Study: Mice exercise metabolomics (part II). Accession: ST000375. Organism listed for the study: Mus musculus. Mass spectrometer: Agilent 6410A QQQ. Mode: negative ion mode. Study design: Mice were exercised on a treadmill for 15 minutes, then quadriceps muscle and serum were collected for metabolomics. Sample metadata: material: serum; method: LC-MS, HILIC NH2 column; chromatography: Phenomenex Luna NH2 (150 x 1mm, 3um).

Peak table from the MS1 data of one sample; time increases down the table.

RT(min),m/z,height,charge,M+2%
6.19,262.064,6.7e2,-,-
6.21,316.064,9.2e2,-,-
6.21,330.980,7.9e2,-,-
6.21,211.066,7.7e2,-,-
6.21,176.988,7.7e2,-,-
6.23,329.092,8.5e2,-,-
6.24,347.090,9.0e2,-,-
6.24,215.033,6.8e2,-,-
6.26,271.158,9.7e2,-,-
6.28,244.988,8.2e2,-,-
6.29,209.073,8.3e2,-,-
6.31,806.983,6.8e2,-,-
6.33,209.935,9.9e2,-,-
6.34,233.003,8.8e2,-,-
6.34,286.104,8.0e2,-,-
6.36,121.032,1.0e3,-,-
6.36,314.904,7.4e2,-,-
6.36,705.990,6.6e2,-,-
6.38,341.036,6.6e2,-,-
6.39,312.907,1.2e3,-,-
6.39,115.039,6.4e2,-,-
6.41,263.055,1.9e3,-,-
6.41,325.024,1.1e3,-,-
6.43,234.005,8.8e2,-,-
6.44,271.088,1.1e3,-,-
6.46,230.989,1.5e3,-,-
6.46,256.237,1.4e3,-,-
6.46,344.976,6.6e2,-,-
6.48,250.042,9.1e2,-,-
6.48,152.884,7.3e2,-,-
6.49,126.907,1.1e3,-,-
6.49,262.062,7.4e2,-,-
6.53,126.905,1.2e3,-,-
6.54,276.048,8.5e2,-,-
6.54,365.032,7.3e2,-,-
6.58,288.910,1.1e3,-,-
6.58,330.976,1.1e3,-,-
6.59,209.069,7.7e2,-,-
6.59,794.950,6.6e2,-,-
6.59,284.266,6.4e2,-,-
6.61,494.969,9.7e2,-,-
6.64,312.909,1.1e3,-,-
6.68,316.063,1.0e3,-,-
6.69,806.985,8.4e2,-,-
6.69,331.102,7.9e2,-,-
6.71,176.987,6.7e2,-,-
6.73,135.972,7.8e2,-,-
6.73,332.918,6.5e2,-,-
6.73,293.174,6.4e2,-,-
6.76,271.158,8.8e2,-,-
6.78,199.806,1.3e3,-,-
6.78,209.073,9.3e2,-,-
6.81,276.052,8.3e2,-,-
6.81,284.272,7.5e2,-,-
6.83,194.907,1.3e3,-,-
6.83,194.988,7.3e2,-,-
6.83,430.973,6.4e2,-,-
6.84,250.040,9.3e2,-,-
6.84,225.082,7.4e2,-,-
6.86,136.893,9.5e2,-,-
6.86,594.964,8.4e2,-,-
6.86,336.896,7.0e2,-,-
6.88,233.004,7.3e2,-,-
6.89,116.967,7.5e2,-,-
6.93,270.211,1.5e3,-,-
6.93,209.069,9.4e2,-,-
6.94,248.045,2.2e3,-,-
6.94,150.888,8.8e2,-,-
6.96,232.999,7.1e2,-,-
6.99,129.094,2.2e3,-,-
6.99,325.020,1.2e3,-,-
6.99,225.085,7.7e2,-,-
7.01,227.203,1.4e3,-,-
7.01,230.988,1.4e3,-,-
7.01,209.933,7.2e2,-,-
7.04,256.239,1.4e3,-,-
7.06,211.064,6.6e2,-,-
7.08,94.928,7.8e2,-,-
7.09,199.172,1.0e3,-,-
7.11,61.990,9.4e2,-,-
7.11,288.070,7.7e2,-,-
7.11,284.268,7.7e2,-,-
7.11,281.249,6.9e2,-,-
7.13,417.073,1.3e3,-,-
7.14,208.073,1.9e3,-,-
7.14,744.954,8.6e2,-,-
7.14,316.065,7.8e2,-,-
7.14,187.097,6.9e2,-,-
7.18,339.036,1.1e3,-,-
7.18,234.006,7.8e2,-,-
7.18,327.024,7.8e2,-,-
7.19,330.916,1.1e3,-,-
7.19,339.037,9.4e2,-,-
7.21,256.237,1.8e3,-,-
7.21,116.968,8.1e2,-,-
7.21,288.066,7.7e2,-,-
7.21,244.987,6.5e2,-,-
7.23,997.008,1.1e3,-,-
7.23,380.976,1.0e3,-,-
7.23,233.002,8.2e2,-,-
7.23,250.045,7.4e2,-,-
7.24,209.069,1.0e3,-,-
7.24,271.091,8.9e2,-,-
7.24,544.971,8.2e2,-,-
7.26,694.957,9.7e2,-,-
7.26,330.082,8.5e2,-,-
7.26,152.940,7.1e2,-,-
7.29,330.920,1.1e3,-,-
7.29,177.042,1.1e3,-,-
7.29,241.215,8.7e2,-,-
7.29,344.977,6.9e2,-,-
7.31,288.912,9.5e2,-,-
7.31,444.971,8.3e2,-,-
7.31,144.067,7.8e2,-,-
7.31,262.064,7.0e2,-,-
7.33,254.175,7.9e2,-,-
7.33,136.937,7.8e2,-,-
7.34,116.964,8.1e2,-,-
7.36,194.909,1.1e3,-,-
7.36,314.908,6.4e2,-,-
7.38,326.031,7.8e2,-,-
7.41,235.181,1.4e3,-,-
7.41,121.031,9.3e2,-,-
7.41,194.987,8.3e2,-,-
7.41,234.004,6.7e2,-,-
7.44,176.984,9.3e2,-,-
7.44,288.069,7.5e2,-,-
7.46,241.218,9.2e2,-,-
7.48,330.975,9.3e2,-,-
7.48,494.967,6.5e2,-,-
7.49,394.976,9.6e2,-,-
7.49,209.072,8.4e2,-,-
7.51,331.105,7.4e2,-,-
7.51,265.147,6.5e2,-,-
7.58,330.980,8.7e2,-,-
7.59,271.085,8.1e2,-,-
7.59,209.937,7.2e2,-,-
7.61,330.085,7.6e2,-,-
7.61,275.106,6.5e2,-,-
7.63,530.965,6.4e2,-,-
7.64,180.991,1.4e3,-,-
7.64,160.842,9.1e2,-,-
7.64,241.217,9.0e2,-,-
7.64,176.983,8.3e2,-,-
7.64,284.269,8.3e2,-,-
7.64,194.988,7.6e2,-,-
7.66,208.072,1.7e3,-,-
7.66,271.157,9.9e2,-,-
7.68,794.949,6.8e2,-,-
7.69,177.042,9.4e2,-,-
7.69,330.080,7.7e2,-,-
7.74,250.040,8.5e2,-,-
7.81,256.240,1.4e3,-,-
7.83,280.989,9.9e2,-,-
7.83,250.044,8.0e2,-,-
7.83,176.987,7.0e2,-,-
7.84,325.023,1.3e3,-,-
7.84,162.841,9.6e2,-,-
7.84,209.934,7.8e2,-,-
7.84,144.068,6.7e2,-,-
7.88,136.937,7.7e2,-,-
7.89,271.086,1.0e3,-,-
7.89,251.035,6.8e2,-,-
7.91,544.965,8.0e2,-,-
7.93,330.082,9.5e2,-,-
7.93,494.970,7.5e2,-,-
7.94,280.986,1.1e3,-,-
7.94,480.971,8.3e2,-,-
7.94,245.102,7.1e2,-,-
7.96,325.025,1.0e3,-,-
7.98,199.805,9.4e2,-,-
7.98,380.977,8.7e2,-,-
7.98,234.009,6.8e2,-,-
7.98,794.957,6.8e2,-,-
7.99,744.953,7.6e2,-,-
7.99,444.974,6.7e2,-,-
8.01,177.040,9.3e2,-,-
8.06,794.950,7.4e2,-,-
8.06,286.104,6.7e2,-,-
8.08,209.069,9.0e2,-,-
8.09,284.269,8.2e2,-,-
8.09,281.252,6.5e2,-,-
8.11,193.056,1.9e3,-,-
8.11,176.984,9.5e2,-,-
8.11,136.937,6.5e2,-,-
8.13,230.988,1.5e3,-,-
8.13,194.910,1.0e3,-,-
8.13,276.053,9.6e2,-,-
8.18,329.094,8.7e2,-,-
8.19,288.065,1.0e3,-,-
8.19,344.983,6.8e2,-,-
8.21,330.081,1.1e3,-,-
8.23,155.071,1.4e3,-,-
8.23,262.063,7.4e2,-,-
8.24,235.183,1.0e3,-,-
8.24,271.087,1.0e3,-,-
8.24,318.060,6.8e2,-,-
8.26,209.938,7.9e2,-,-
8.28,271.090,8.4e2,-,-
8.29,92.930,1.7e3,-,-
8.29,208.074,1.3e3,-,-
8.29,644.959,1.0e3,-,-
8.29,190.014,6.4e2,-,-
8.31,263.057,1.4e3,-,-
8.31,347.092,7.6e2,-,-
8.31,430.976,7.6e2,-,-
8.31,152.885,7.2e2,-,-
8.34,258.922,1.9e3,-,-
8.34,417.074,1.4e3,-,-
8.34,256.238,1.4e3,-,-
8.34,180.993,1.1e3,-,-
8.34,444.976,7.7e2,-,-
8.36,345.091,1.5e3,-,-
8.38,208.072,1.5e3,-,-
8.38,241.216,7.6e2,-,-
8.38,326.032,6.6e2,-,-
8.39,271.157,9.8e2,-,-
8.39,276.058,8.5e2,-,-
8.41,233.000,7.1e2,-,-
8.43,214.145,1.1e3,-,-
8.43,129.057,6.4e2,-,-
8.44,274.051,2.0e3,-,-
8.44,250.041,8.7e2,-,-
8.44,855.978,6.4e2,-,-
8.46,288.067,7.7e2,-,-
8.46,138.020,6.8e2,-,-
8.48,193.054,2.2e3,-,-
8.48,325.023,1.3e3,-,-
8.48,234.005,6.6e2,-,-
8.49,316.063,1.1e3,-,-
8.51,330.975,1.1e3,-,-
8.51,288.908,9.8e2,-,-
8.51,194.990,6.5e2,-,-
8.53,233.925,7.6e2,-,-
8.53,968.010,6.8e2,-,-
8.54,233.001,9.0e2,-,-
8.54,195.035,7.0e2,-,-
8.54,194.986,6.8e2,-,-
8.56,180.991,1.2e3,-,-
8.56,331.101,1.0e3,-,-
8.58,330.920,1.2e3,-,-
8.58,194.906,1.1e3,-,-
8.58,136.892,9.2e2,-,-
8.58,332.917,6.9e2,-,-
8.59,276.053,8.8e2,-,-
8.61,288.911,1.2e3,-,-
8.61,325.023,1.2e3,-,-
8.61,262.062,8.9e2,-,-
8.64,394.978,7.5e2,-,-
8.66,235.181,9.4e2,-,-
8.68,230.990,1.3e3,-,-
8.69,339.034,1.3e3,-,-
8.69,176.984,7.6e2,-,-
8.71,288.067,7.0e2,-,-
8.73,276.049,1.0e3,-,-
8.73,194.909,9.4e2,-,-
8.73,544.964,6.7e2,-,-
8.74,232.997,9.4e2,-,-
8.74,334.148,8.3e2,-,-
8.74,271.088,7.9e2,-,-
8.76,193.056,1.9e3,-,-
8.76,130.994,1.4e3,-,-
8.76,257.924,7.8e2,-,-
8.76,194.986,7.1e2,-,-
8.78,208.072,1.6e3,-,-
8.78,235.183,8.5e2,-,-
8.78,329.094,8.5e2,-,-
8.78,330.979,7.9e2,-,-
8.79,312.909,1.2e3,-,-
8.81,345.089,1.5e3,-,-
8.81,227.202,1.3e3,-,-
8.81,230.987,1.3e3,-,-
8.81,162.841,9.8e2,-,-
8.81,150.887,8.6e2,-,-
8.81,250.042,7.8e2,-,-
8.83,199.806,1.3e3,-,-
8.83,241.219,8.0e2,-,-
8.86,280.985,9.9e2,-,-
8.86,135.971,8.1e2,-,-
8.86,234.925,6.7e2,-,-
8.86,288.071,6.6e2,-,-
8.89,209.935,1.1e3,-,-
8.89,250.982,7.4e2,-,-
8.91,209.067,6.9e2,-,-
8.91,326.029,6.6e2,-,-
8.94,134.901,1.9e3,-,-
8.94,263.059,1.6e3,-,-
8.94,177.047,7.2e2,-,-
8.96,288.916,1.1e3,-,-
8.96,312.914,1.0e3,-,-
8.96,195.038,7.6e2,-,-
8.98,330.926,1.2e3,-,-
8.98,230.993,1.1e3,-,-
8.98,136.897,8.3e2,-,-
8.98,544.969,6.5e2,-,-
8.99,193.060,1.7e3,-,-
9.01,334.151,7.9e2,-,-
9.01,341.035,7.8e2,-,-
9.04,288.911,1.4e3,-,-
9.04,230.986,1.2e3,-,-
9.04,276.054,1.0e3,-,-
9.04,116.969,8.4e2,-,-
9.04,225.080,7.3e2,-,-
9.08,197.808,2.2e3,-,-
9.08,339.035,9.8e2,-,-
9.08,235.183,8.6e2,-,-
9.08,241.217,7.9e2,-,-
9.08,234.005,7.4e2,-,-
9.08,494.968,7.3e2,-,-
9.08,195.032,6.4e2,-,-
9.09,250.979,7.3e2,-,-
9.11,180.991,1.2e3,-,-
9.11,331.100,7.1e2,-,-
9.11,116.965,6.4e2,-,-
9.13,806.988,6.5e2,-,-
9.14,417.074,1.4e3,-,-
9.14,250.041,8.8e2,-,-
9.14,326.030,8.7e2,-,-
9.18,982.999,1.5e3,-,-
9.18,194.907,9.4e2,-,-
9.18,176.985,8.7e2,-,-
9.18,233.000,8.3e2,-,-
9.18,281.246,7.0e2,-,-
9.18,177.039,6.8e2,-,-
9.19,130.994,1.2e3,-,-
9.19,194.910,9.2e2,-,-
9.19,329.095,8.5e2,-,-
9.19,288.068,8.1e2,-,-
9.19,136.937,7.7e2,-,-
9.19,194.990,6.9e2,-,-
9.19,190.017,6.8e2,-,-
9.21,271.157,1.3e3,-,-
9.23,176.046,1.6e3,-,-
9.23,276.048,9.4e2,-,-
9.23,327.021,6.7e2,-,-
9.24,280.985,1.0e3,-,-
9.28,325.022,1.5e3,-,-
9.28,208.073,1.3e3,-,-
9.28,330.978,7.6e2,-,-
9.29,271.087,8.7e2,-,-
9.31,225.082,6.4e2,-,-
9.33,230.985,8.6e2,-,-
9.34,263.056,1.8e3,-,-
9.36,150.889,7.5e2,-,-
9.36,250.985,7.1e2,-,-
9.38,209.936,1.1e3,-,-
9.38,329.097,1.0e3,-,-
9.39,211.066,6.9e2,-,-
9.39,389.118,6.5e2,-,-
9.43,208.073,1.4e3,-,-
9.43,257.923,1.1e3,-,-
9.43,316.064,1.0e3,-,-
9.43,334.151,9.4e2,-,-
9.43,365.033,8.0e2,-,-
9.43,150.887,7.3e2,-,-
9.43,430.973,6.6e2,-,-
9.44,330.082,1.0e3,-,-
9.44,276.934,7.5e2,-,-
9.44,265.150,7.1e2,-,-
9.44,388.131,6.8e2,-,-
9.44,313.907,6.5e2,-,-
9.46,345.089,1.8e3,-,-
9.46,314.906,1.1e3,-,-
9.46,997.013,9.6e2,-,-
9.48,336.898,8.5e2,-,-
9.48,259.922,7.3e2,-,-
9.49,143.109,1.5e3,-,-
9.49,331.103,9.5e2,-,-
9.49,250.045,9.2e2,-,-
9.49,326.033,7.2e2,-,-
9.51,347.093,8.9e2,-,-
9.51,284.269,8.4e2,-,-
9.51,195.036,8.2e2,-,-
9.51,494.967,6.9e2,-,-
9.51,215.035,6.7e2,-,-
9.53,234.925,8.5e2,-,-
9.53,177.038,6.8e2,-,-
9.54,136.893,1.1e3,-,-
9.54,170.836,7.8e2,-,-
9.54,332.918,7.2e2,-,-
9.59,325.024,1.5e3,-,-
9.59,544.965,7.4e2,-,-
9.59,172.832,7.2e2,-,-
9.61,250.981,8.3e2,-,-
9.61,233.926,7.4e2,-,-
9.61,232.998,7.0e2,-,-
9.61,194.989,6.7e2,-,-
9.64,230.987,1.3e3,-,-
9.64,330.976,8.6e2,-,-
9.66,193.055,2.1e3,-,-
9.66,288.069,9.5e2,-,-
9.66,186.116,6.4e2,-,-
9.68,394.977,7.2e2,-,-
9.73,195.035,7.4e2,-,-
9.74,136.936,9.6e2,-,-
9.79,312.911,1.2e3,-,-
9.79,152.885,8.8e2,-,-
9.79,329.092,8.3e2,-,-
9.79,326.031,6.8e2,-,-
9.81,235.183,9.1e2,-,-
